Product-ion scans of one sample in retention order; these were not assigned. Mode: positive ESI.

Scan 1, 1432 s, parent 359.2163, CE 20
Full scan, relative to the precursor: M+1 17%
peak|m/z|relative abundance
1|359.217|999
2|115.036|819
3|41.038|753
4|213.906|737
5|184.860|655
6|316.767|147

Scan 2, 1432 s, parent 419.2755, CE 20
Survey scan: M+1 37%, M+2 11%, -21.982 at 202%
peak|m/z|relative abundance
1|156.887|999
2|171.079|689
3|419.281|603
4|331.842|551
5|380.209|155

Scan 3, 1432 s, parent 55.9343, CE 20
peak|m/z|relative abundance
1|55.936|999
2|45.542|200

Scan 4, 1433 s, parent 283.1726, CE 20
peak|m/z|relative abundance
1|45.034|999
2|41.038|386
3|43.018|279
4|55.053|253
5|89.060|244
6|100.931|232
7|57.069|214
8|69.069|201
9|87.042|171
10|248.786|159
11|71.086|141
12|131.001|137
13|73.028|90
14|46.131|56

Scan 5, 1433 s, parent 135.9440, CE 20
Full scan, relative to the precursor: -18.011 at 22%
peak|m/z|relative abundance
1|55.905|999
2|63.720|818

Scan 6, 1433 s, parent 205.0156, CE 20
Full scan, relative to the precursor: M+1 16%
peak|m/z|relative abundance
1|162.983|999
2|100.931|849
3|86.026|225
4|127.709|225
5|170.596|225
6|192.590|225

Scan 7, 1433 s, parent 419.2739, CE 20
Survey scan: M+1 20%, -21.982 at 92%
peak|m/z|relative abundance
1|325.938|999
2|204.852|811
3|299.267|679
4|321.930|603
5|358.877|565
6|127.139|170
7|168.140|170
8|338.803|170
9|344.124|170
10|405.932|170

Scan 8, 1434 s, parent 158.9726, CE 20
peak|m/z|relative abundance
1|56.942|999
2|55.945|922
3|55.935|577
4|72.815|173

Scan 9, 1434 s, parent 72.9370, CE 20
peak|m/z|relative abundance
1|72.936|999
2|55.934|929
3|41.194|158
4|64.687|158

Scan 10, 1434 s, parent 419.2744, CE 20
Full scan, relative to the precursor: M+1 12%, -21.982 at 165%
peak|m/z|relative abundance
1|419.274|999
2|121.946|263
3|124.029|237
4|145.174|237
5|208.767|237
6|331.689|237

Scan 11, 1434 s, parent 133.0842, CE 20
peak|m/z|relative abundance
1|55.280|999
2|124.080|999

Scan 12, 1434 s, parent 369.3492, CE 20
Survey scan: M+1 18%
peak|m/z|relative abundance
1|45.034|999
2|43.058|255
3|310.153|201
4|54.043|169
5|229.194|169
6|201.168|152
7|247.939|144
8|183.099|132
9|121.063|123

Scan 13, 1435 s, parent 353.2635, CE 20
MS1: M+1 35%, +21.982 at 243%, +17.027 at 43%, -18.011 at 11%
peak|m/z|relative abundance
1|276.910|999
2|121.064|928
3|45.033|904
4|272.837|833
5|73.027|738
6|69.926|214

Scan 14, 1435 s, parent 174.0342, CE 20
peak|m/z|relative abundance
1|55.933|999
2|56.964|963
3|147.257|164

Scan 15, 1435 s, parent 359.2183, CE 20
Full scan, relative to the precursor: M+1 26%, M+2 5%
peak|m/z|relative abundance
1|134.911|999
2|213.975|868
3|359.218|447
4|141.038|237
5|331.335|237

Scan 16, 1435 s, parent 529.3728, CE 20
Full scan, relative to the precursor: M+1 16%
peak|m/z|relative abundance
1|45.034|999
2|61.039|763
3|291.229|763
4|118.076|708
5|485.348|400
6|516.586|164

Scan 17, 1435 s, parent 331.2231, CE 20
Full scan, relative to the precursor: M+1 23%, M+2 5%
peak|m/z|relative abundance
1|41.039|999
2|95.084|945
3|314.082|823
4|130.978|675
5|55.933|648
6|57.070|621
7|195.938|526
8|209.963|526
9|241.952|486
10|239.278|459
11|242.915|432
12|132.901|419
13|178.921|338
14|217.009|324

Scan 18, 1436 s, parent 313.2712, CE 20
peak|m/z|relative abundance
1|45.035|999
2|57.069|930
3|278.967|372
4|137.831|88
5|202.772|88

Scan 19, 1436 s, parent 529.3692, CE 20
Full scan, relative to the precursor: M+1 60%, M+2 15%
peak|m/z|relative abundance
1|89.060|999
2|251.047|626
3|246.193|519
4|403.229|453
5|109.066|440
6|437.803|426
7|247.863|413
8|315.177|293
9|45.033|146
10|119.858|120
11|462.956|120
12|527.640|120

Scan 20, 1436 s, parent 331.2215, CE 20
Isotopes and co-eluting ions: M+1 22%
peak|m/z|relative abundance
1|331.223|999
2|45.032|322
3|118.919|271
4|132.903|191
5|165.899|182
6|90.944|177
7|177.991|163
8|55.937|159
9|226.965|140
10|179.927|131
11|210.954|126
12|172.016|112
13|150.915|107
14|313.275|93

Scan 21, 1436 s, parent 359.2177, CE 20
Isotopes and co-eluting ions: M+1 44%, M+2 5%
peak|m/z|relative abundance
1|55.932|999
2|359.213|854
3|285.867|745
4|219.942|654
5|326.804|654
6|265.911|400
7|76.916|164
8|163.927|164

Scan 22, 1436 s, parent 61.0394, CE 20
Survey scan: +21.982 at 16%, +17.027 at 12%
peak|m/z|relative abundance
1|61.247|999

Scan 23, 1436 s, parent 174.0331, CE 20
peak|m/z|relative abundance
1|55.941|999
2|128.059|603
3|96.151|187
4|130.700|187

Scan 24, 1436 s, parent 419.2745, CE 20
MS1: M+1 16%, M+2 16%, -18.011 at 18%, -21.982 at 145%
peak|m/z|relative abundance
1|419.274|999
2|192.843|480
3|280.962|360
4|359.214|232
5|208.833|72
6|250.746|72
7|374.415|72

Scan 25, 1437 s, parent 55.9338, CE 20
peak|m/z|relative abundance
1|55.934|999
2|41.942|562

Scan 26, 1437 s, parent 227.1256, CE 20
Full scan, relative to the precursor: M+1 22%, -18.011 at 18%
peak|m/z|relative abundance
1|49.388|999
2|63.244|999
3|137.108|999
4|186.566|999
5|194.510|999

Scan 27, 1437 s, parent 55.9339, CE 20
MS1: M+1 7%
peak|m/z|relative abundance
1|55.934|999

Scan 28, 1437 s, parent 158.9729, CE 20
peak|m/z|relative abundance
1|56.942|999
2|57.943|468
3|43.027|427
4|57.070|385

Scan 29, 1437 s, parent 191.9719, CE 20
peak|m/z|relative abundance
1|55.018|999
2|78.680|166
3|81.255|166

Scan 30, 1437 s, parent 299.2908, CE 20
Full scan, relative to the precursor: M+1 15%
peak|m/z|relative abundance
1|57.070|999
2|71.086|638
3|43.017|554
4|71.070|541

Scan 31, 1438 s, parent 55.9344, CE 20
peak|m/z|relative abundance
1|55.934|999

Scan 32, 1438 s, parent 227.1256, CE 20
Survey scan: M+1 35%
peak|m/z|relative abundance
1|139.054|999
2|184.970|705
3|85.145|264
4|103.281|264
5|105.649|264
6|154.488|264
7|198.214|264

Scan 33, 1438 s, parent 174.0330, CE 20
peak|m/z|relative abundance
1|55.934|999
2|44.020|414
3|58.887|96
4|62.132|96
5|67.712|96
6|72.312|96
7|86.026|96

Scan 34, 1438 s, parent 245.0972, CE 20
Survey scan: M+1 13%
peak|m/z|relative abundance
1|41.038|999
2|43.054|999
3|70.957|943
4|200.235|666

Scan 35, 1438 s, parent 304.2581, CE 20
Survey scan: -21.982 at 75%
peak|m/z|relative abundance
1|83.023|999
2|160.965|999
3|154.148|922

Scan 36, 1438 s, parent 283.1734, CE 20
peak|m/z|relative abundance
1|69.069|999
2|181.027|706
3|45.033|652
4|57.070|652
5|125.093|456
6|47.061|98
7|55.081|98
8|189.999|98
9|219.929|98
10|257.268|98

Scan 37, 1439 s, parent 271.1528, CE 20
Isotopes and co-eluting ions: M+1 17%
peak|m/z|relative abundance
1|58.067|999
2|254.247|830
3|83.983|762
4|77.040|745
5|57.070|728
6|139.098|610
7|132.901|542
8|55.935|288
9|195.968|288
10|220.101|152
11|226.021|152
12|246.770|152

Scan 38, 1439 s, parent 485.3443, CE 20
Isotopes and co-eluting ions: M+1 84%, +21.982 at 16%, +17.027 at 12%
peak|m/z|relative abundance
1|57.071|999
2|45.033|898
3|315.183|660
4|371.908|593
5|382.895|593
6|177.120|576
7|211.133|576
8|367.211|474
9|167.033|339
10|136.991|152
11|349.351|152
12|418.917|152

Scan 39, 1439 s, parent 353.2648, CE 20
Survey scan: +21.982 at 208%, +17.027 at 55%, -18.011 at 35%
peak|m/z|relative abundance
1|57.070|999
2|249.048|777
3|41.038|444
4|171.875|444
5|207.020|394
6|130.923|363
7|245.251|242
8|256.832|212
9|353.262|182
10|283.069|172
11|52.056|91
12|201.249|91
13|261.714|91
14|324.232|91

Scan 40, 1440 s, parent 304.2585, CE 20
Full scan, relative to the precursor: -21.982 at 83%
peak|m/z|relative abundance
1|123.115|999
2|61.041|782
3|217.113|549
4|106.921|466
5|160.132|150

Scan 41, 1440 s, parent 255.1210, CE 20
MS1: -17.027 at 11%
peak|m/z|relative abundance
1|55.055|999
2|105.053|874
3|45.033|856
4|70.074|820
5|206.080|660
6|104.019|161
7|156.114|161
8|250.308|161

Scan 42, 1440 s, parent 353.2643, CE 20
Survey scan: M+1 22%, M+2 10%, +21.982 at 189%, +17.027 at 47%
peak|m/z|relative abundance
1|45.037|999
2|57.068|839
3|250.895|820
4|257.899|161

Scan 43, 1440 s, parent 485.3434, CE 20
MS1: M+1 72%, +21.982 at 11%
peak|m/z|relative abundance
1|53.039|999
2|131.084|893
3|323.222|893
4|133.084|829
5|147.081|744
6|148.937|744
7|315.175|701
8|359.201|659
9|445.250|617
10|172.860|531
11|347.004|468
12|311.988|191

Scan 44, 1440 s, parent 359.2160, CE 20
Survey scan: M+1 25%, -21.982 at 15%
peak|m/z|relative abundance
1|135.002|999
2|149.905|925
3|281.074|925
4|41.041|850
5|203.925|850
6|222.942|250
7|173.857|225

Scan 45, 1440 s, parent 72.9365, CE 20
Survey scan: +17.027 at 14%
peak|m/z|relative abundance
1|40.930|999
2|53.900|999

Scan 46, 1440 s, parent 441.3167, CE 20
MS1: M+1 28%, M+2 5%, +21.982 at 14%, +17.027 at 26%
peak|m/z|relative abundance
1|209.117|999
2|248.213|879
3|147.079|740
4|227.128|723
5|43.054|689
6|45.007|672
7|168.037|672
8|315.186|637
9|98.985|586
10|45.033|551
11|354.925|551
12|376.219|310

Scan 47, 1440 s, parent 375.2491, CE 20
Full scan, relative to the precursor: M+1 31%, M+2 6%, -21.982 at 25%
peak|m/z|relative abundance
1|375.251|999
2|259.849|165
3|281.056|142
4|314.936|130
5|331.898|106
6|270.100|53
7|368.791|53

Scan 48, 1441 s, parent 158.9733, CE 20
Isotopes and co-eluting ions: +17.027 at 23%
peak|m/z|relative abundance
1|56.942|999
2|118.942|299
3|59.050|275
4|56.964|220
5|55.933|102

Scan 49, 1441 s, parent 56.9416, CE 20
peak|m/z|relative abundance
1|60.845|999
2|162.658|999
3|224.822|999
4|341.633|999
5|439.896|999

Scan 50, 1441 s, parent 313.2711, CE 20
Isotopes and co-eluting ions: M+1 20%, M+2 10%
peak|m/z|relative abundance
1|57.034|999
2|195.911|534
3|250.928|479
4|43.058|370
5|235.097|356

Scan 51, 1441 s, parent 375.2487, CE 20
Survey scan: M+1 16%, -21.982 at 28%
peak|m/z|relative abundance
1|375.247|999
2|61.040|116
3|236.016|103
4|174.980|75
5|249.106|58
6|283.266|58
7|144.830|23
8|164.104|23

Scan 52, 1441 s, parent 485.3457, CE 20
peak|m/z|relative abundance
1|45.035|999
2|185.958|643
3|247.207|562
4|285.794|413
5|136.049|402
6|291.230|402
7|321.227|379
8|209.117|356
9|178.129|344
10|316.185|344
11|429.202|115
12|265.768|103
13|446.816|103

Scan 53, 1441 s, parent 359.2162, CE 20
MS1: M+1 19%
peak|m/z|relative abundance
1|316.944|999
2|238.983|702
3|62.037|243
4|283.985|243
5|332.268|243
6|352.248|243

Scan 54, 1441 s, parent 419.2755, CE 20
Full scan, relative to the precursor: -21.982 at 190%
peak|m/z|relative abundance
1|419.273|999
2|171.879|380
3|302.005|336
4|328.881|318
5|283.262|265
6|360.899|168
7|211.846|80

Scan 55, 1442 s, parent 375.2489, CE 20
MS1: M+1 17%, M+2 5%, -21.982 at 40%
peak|m/z|relative abundance
1|375.249|999
2|255.854|264
3|292.728|53
4|99.898|48
5|158.195|48

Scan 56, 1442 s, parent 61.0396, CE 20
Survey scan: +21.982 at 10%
peak|m/z|relative abundance
1|51.315|999

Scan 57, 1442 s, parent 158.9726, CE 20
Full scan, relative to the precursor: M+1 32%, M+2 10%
peak|m/z|relative abundance
1|56.942|999
2|55.936|266
3|87.963|254
4|54.946|176
5|103.960|54
6|106.018|54

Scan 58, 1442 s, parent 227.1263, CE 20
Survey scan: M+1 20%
peak|m/z|relative abundance
1|57.070|999
2|128.855|96

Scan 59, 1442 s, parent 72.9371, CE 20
peak|m/z|relative abundance
1|64.954|999

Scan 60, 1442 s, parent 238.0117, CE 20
peak|m/z|relative abundance
1|45.033|999
2|55.934|208
3|159.035|198
4|134.993|127
5|141.098|46

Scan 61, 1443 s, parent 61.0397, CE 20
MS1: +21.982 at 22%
peak|m/z|relative abundance
1|43.970|999
2|42.690|143

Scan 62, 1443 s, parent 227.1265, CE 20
peak|m/z|relative abundance
1|45.034|999
2|65.898|88
3|92.403|88
4|157.737|88

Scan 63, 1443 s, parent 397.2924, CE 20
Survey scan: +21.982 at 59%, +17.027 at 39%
peak|m/z|relative abundance
1|45.034|999
2|71.083|979
3|165.090|715
4|43.055|598
5|166.094|460
6|121.064|421
7|210.946|421
8|247.215|411
9|271.150|411
10|57.071|372
11|198.007|333
12|337.936|294
13|241.951|264
14|210.123|225

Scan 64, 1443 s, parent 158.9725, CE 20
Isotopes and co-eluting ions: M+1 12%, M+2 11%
peak|m/z|relative abundance
1|55.934|999
2|70.958|897
3|56.942|768
4|41.341|115
5|65.432|115
6|139.771|115

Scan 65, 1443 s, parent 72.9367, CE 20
peak|m/z|relative abundance
1|55.934|999

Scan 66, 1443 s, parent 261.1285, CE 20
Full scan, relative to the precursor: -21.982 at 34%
peak|m/z|relative abundance
1|168.972|999
2|162.909|867
3|150.015|641
4|141.958|547
5|131.002|509
6|117.107|170
7|139.965|170

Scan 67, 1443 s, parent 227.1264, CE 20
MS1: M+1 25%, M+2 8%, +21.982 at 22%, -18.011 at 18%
peak|m/z|relative abundance
1|45.033|999
2|43.056|276
3|156.727|67

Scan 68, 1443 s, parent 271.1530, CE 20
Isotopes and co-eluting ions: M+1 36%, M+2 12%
peak|m/z|relative abundance
1|132.904|999
2|231.010|874
3|210.870|820
4|45.033|785
5|71.929|767
6|184.968|660
7|226.122|535
8|53.036|161
9|215.876|161
10|256.870|161
11|263.806|161

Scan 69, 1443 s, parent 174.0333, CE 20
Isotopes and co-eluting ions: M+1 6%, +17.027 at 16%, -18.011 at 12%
peak|m/z|relative abundance
1|71.953|999
2|43.917|214
3|52.581|214
4|53.022|214

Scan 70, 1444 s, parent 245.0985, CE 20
peak|m/z|relative abundance
1|41.038|999
2|166.927|724
3|71.084|652
4|223.047|507

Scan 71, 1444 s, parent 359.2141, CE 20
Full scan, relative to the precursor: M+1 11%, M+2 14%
peak|m/z|relative abundance
1|209.963|999
2|57.069|683
3|263.839|526
4|249.941|386
5|116.032|158
6|130.143|158

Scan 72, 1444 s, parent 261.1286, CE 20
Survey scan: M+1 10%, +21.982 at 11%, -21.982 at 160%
peak|m/z|relative abundance
1|67.053|999
2|79.216|272

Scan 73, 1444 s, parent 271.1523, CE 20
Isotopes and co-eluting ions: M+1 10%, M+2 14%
peak|m/z|relative abundance
1|60.044|999
2|150.938|689
3|168.947|672
4|254.249|551
5|132.905|534

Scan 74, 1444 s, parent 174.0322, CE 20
peak|m/z|relative abundance
1|59.499|999
2|128.299|999

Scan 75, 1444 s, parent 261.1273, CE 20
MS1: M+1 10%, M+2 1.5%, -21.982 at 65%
peak|m/z|relative abundance
1|220.973|999
2|141.934|506
3|97.967|493
4|232.129|392
5|191.801|114

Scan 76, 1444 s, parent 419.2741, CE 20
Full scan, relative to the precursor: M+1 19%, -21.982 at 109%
peak|m/z|relative abundance
1|419.273|999
2|375.032|188
3|205.959|167
4|371.873|167
5|255.017|125
6|283.864|78
7|176.975|63
8|106.094|47
9|241.182|47
10|303.803|47

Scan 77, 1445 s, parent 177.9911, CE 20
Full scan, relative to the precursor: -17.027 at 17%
peak|m/z|relative abundance
1|155.005|999
2|83.213|281

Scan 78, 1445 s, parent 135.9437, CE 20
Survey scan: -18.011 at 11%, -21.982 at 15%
peak|m/z|relative abundance
1|40.327|999

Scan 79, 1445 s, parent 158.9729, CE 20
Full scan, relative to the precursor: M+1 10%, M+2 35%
peak|m/z|relative abundance
1|56.943|999
2|55.935|500
3|116.997|270
4|127.887|210
5|56.934|195
6|56.970|175
7|56.964|145
8|77.979|45
9|145.129|45

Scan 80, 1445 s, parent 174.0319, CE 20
peak|m/z|relative abundance
1|97.931|999
2|57.236|184
3|114.059|184
4|137.377|184

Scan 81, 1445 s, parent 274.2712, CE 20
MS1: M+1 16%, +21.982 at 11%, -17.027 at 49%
peak|m/z|relative abundance
1|274.272|999
2|256.251|975
3|57.072|951
4|103.053|785
5|43.017|500

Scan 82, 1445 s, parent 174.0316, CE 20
peak|m/z|relative abundance
1|56.964|999
2|60.987|535
3|54.603|375

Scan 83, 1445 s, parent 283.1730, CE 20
peak|m/z|relative abundance
1|45.034|999
2|140.959|390
3|74.058|329
4|57.070|269
5|72.938|252
6|41.040|241
7|134.974|159
8|127.147|148
9|92.342|49
10|118.099|49
11|220.027|49
12|239.515|49

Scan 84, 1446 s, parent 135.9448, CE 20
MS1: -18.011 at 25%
peak|m/z|relative abundance
1|60.989|999
2|55.957|704
3|105.564|147

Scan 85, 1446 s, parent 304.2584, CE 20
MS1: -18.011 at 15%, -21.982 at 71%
peak|m/z|relative abundance
1|132.955|999
2|245.918|872
3|70.062|818
4|116.961|781
5|205.983|763
6|193.995|745
7|115.957|654
8|114.947|545
9|214.251|164

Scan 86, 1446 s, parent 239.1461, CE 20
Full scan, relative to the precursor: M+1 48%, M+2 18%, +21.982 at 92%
peak|m/z|relative abundance
1|45.033|999
2|115.956|179
3|55.933|120
4|149.959|105
5|103.112|26

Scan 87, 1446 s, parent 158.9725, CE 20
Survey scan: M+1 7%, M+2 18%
peak|m/z|relative abundance
1|56.944|999
2|45.134|529
3|81.711|529

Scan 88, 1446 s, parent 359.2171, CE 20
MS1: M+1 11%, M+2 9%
peak|m/z|relative abundance
1|45.033|999
2|278.020|699
3|250.994|524
4|116.035|225

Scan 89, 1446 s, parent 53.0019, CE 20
peak|m/z|relative abundance
1|51.018|999

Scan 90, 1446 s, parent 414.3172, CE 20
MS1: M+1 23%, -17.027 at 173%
peak|m/z|relative abundance
1|71.086|999
2|263.929|695
3|41.039|637
4|45.052|622
5|228.132|565
6|271.162|420
7|115.053|391
8|165.090|376
9|312.901|261
10|210.143|130
11|362.732|130

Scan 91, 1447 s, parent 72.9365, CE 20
peak|m/z|relative abundance
1|55.934|999
2|55.951|799

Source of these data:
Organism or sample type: Homo sapiens
Acquired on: Bruker TIMS tof MS
Material: urine
Extract: FASP residue (concentrate)
Run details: chromatography: Reversed phase; Bruker Intensity Solo 1.8 C18-2 (2.1 × 100 mm 1.8 μm 90 Å)
Title: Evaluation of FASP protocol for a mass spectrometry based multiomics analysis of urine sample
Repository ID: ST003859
